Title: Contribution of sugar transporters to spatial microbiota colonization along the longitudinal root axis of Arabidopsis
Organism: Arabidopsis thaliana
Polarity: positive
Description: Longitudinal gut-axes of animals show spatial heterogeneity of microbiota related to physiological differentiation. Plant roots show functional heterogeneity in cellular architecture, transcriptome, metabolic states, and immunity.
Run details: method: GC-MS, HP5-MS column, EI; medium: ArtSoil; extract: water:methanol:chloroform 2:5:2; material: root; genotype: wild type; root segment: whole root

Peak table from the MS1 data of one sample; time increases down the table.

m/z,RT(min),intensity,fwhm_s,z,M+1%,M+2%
456.189,16.12,1.7e4,1,1,40,24
243.124,16.12,1.6e4,2,1,25,-
157.069,16.12,1.2e4,2,-,-,-
177.076,16.12,9.9e3,2,1,21,-
190.083,16.12,8.5e3,2,-,-,-
230.115,16.12,8.2e3,2,-,-,-
417.179,16.12,7.7e3,2,1,41,-
150.053,16.12,7.3e3,2,-,-,-
130.071,16.12,7.2e3,2,-,-,-
161.082,16.12,6.2e3,2,-,-,-
613.306,16.12,6.2e3,2,1,63,23
345.147,16.12,5.8e3,2,1,33,-
309.144,16.12,5.2e3,2,-,-,-
151.041,16.12,4.5e3,2,-,-,-
331.154,16.12,4.4e3,2,-,-,-
392.171,16.12,4.1e3,2,-,-,-
231.106,16.12,4.0e3,2,-,-,-
407.193,16.12,3.9e3,2,1,41,18
441.166,16.12,2.0e4,1,1,42,23
207.037,16.12,1.3e4,3,1,22,14
382.170,16.12,6.7e3,1,-,-,-
101.040,16.12,3.8e3,2,-,-,-
78.027,16.13,4.4e3,19,-,-,-
267.001,16.14,4.6e3,2,-,-,-
281.053,16.14,3.0e4,2,1,29,18
232.116,16.14,1.9e4,2,1,21,6
358.130,16.14,1.4e4,2,-,-,-
341.020,16.14,1.1e4,2,1,38,25
429.091,16.14,1.1e4,2,-,-,-
415.038,16.14,7.0e3,2,-,-,-
400.989,16.14,5.5e3,2,-,-,-
430.092,16.14,5.3e3,2,-,-,-
326.971,16.14,4.5e3,2,1,36,22
460.954,16.14,3.6e3,2,1,48,31
503.110,16.14,8.0e3,2,1,47,37
131.083,16.16,3.7e3,2,-,-,-
373.134,16.21,8.2e3,2,1,34,18
252.117,16.21,7.6e3,4,-,-,-
345.138,16.22,4.6e3,2,1,38,19
117.039,16.24,1.1e4,2,1,14,-
327.273,16.24,6.2e3,2,1,26,9
217.094,16.25,4.7e3,5,-,-,-
271.119,16.29,1.9e4,2,1,23,12
331.158,16.29,6.2e3,2,-,-,-
133.016,16.29,5.1e3,3,-,-,-
78.027,16.29,4.7e3,10,-,-,-
133.049,16.29,4.7e3,2,-,-,-
245.110,16.29,4.3e3,2,-,-,-
217.107,16.29,3.8e4,3,1,23,-
169.069,16.29,2.4e4,2,1,14,7
243.124,16.29,1.9e4,2,1,24,-
129.072,16.29,1.5e4,3,-,-,-
191.093,16.29,1.0e4,2,1,17,10
129.037,16.29,1.0e4,2,-,-,-
103.057,16.29,9.3e3,3,1,14,-
117.038,16.29,8.7e3,3,-,-,-
77.024,16.29,6.1e3,50,-,-,-
189.074,16.29,5.8e3,1,-,-,-
216.013,16.29,4.5e3,2,-,-,-
231.095,16.29,4.0e3,2,-,-,-
221.085,16.29,3.7e3,5,-,-,-
305.144,16.29,6.4e3,2,1,32,-
229.109,16.29,5.9e3,3,-,-,-
147.174,16.29,4.1e3,21,-,-,-
89.041,16.31,4.5e3,4,-,-,-
205.108,16.31,1.6e4,3,-,-,-
157.069,16.31,1.2e4,3,-,-,-
327.309,16.32,1.1e4,2,1,27,-
357.115,16.34,3.7e3,3,1,35,-
333.139,16.35,3.6e3,2,-,-,-
290.126,16.36,1.8e4,2,1,30,-
305.142,16.36,7.0e3,2,1,29,21
292.132,16.36,5.4e3,2,1,29,15
392.176,16.36,5.5e3,2,1,40,22
217.095,16.37,2.3e4,2,1,24,8
316.144,16.37,2.7e4,2,1,31,11
301.120,16.37,9.9e3,2,1,34,14
202.069,16.37,9.5e3,2,1,22,-
204.100,16.41,9.2e3,3,-,-,-
207.035,16.43,3.7e3,11,-,-,-
361.171,16.44,4.2e3,2,1,35,20
78.027,16.51,4.5e3,23,-,-,-
319.160,16.52,2.4e4,4,1,30,14
217.106,16.52,9.9e3,8,-,-,-
205.108,16.52,7.8e3,4,-,-,-
129.069,16.52,4.1e3,3,-,-,-
157.070,16.52,5.4e3,4,-,-,-
316.145,16.56,4.2e3,2,1,32,19
267.005,16.56,3.9e3,2,-,-,-
295.106,16.57,3.3e4,2,1,30,19
207.035,16.57,2.5e4,2,1,20,15
281.054,16.57,2.5e4,2,1,29,19
369.125,16.57,2.4e4,2,1,36,24
355.073,16.57,7.7e3,2,-,-,-
341.021,16.57,6.0e3,2,1,35,24
217.101,16.69,3.9e3,2,-,-,-
217.098,16.71,3.7e3,4,-,-,-
145.032,16.73,2.8e4,1,1,11,-
381.140,16.73,9.7e3,1,1,37,17
123.116,16.73,7.1e3,1,-,-,-
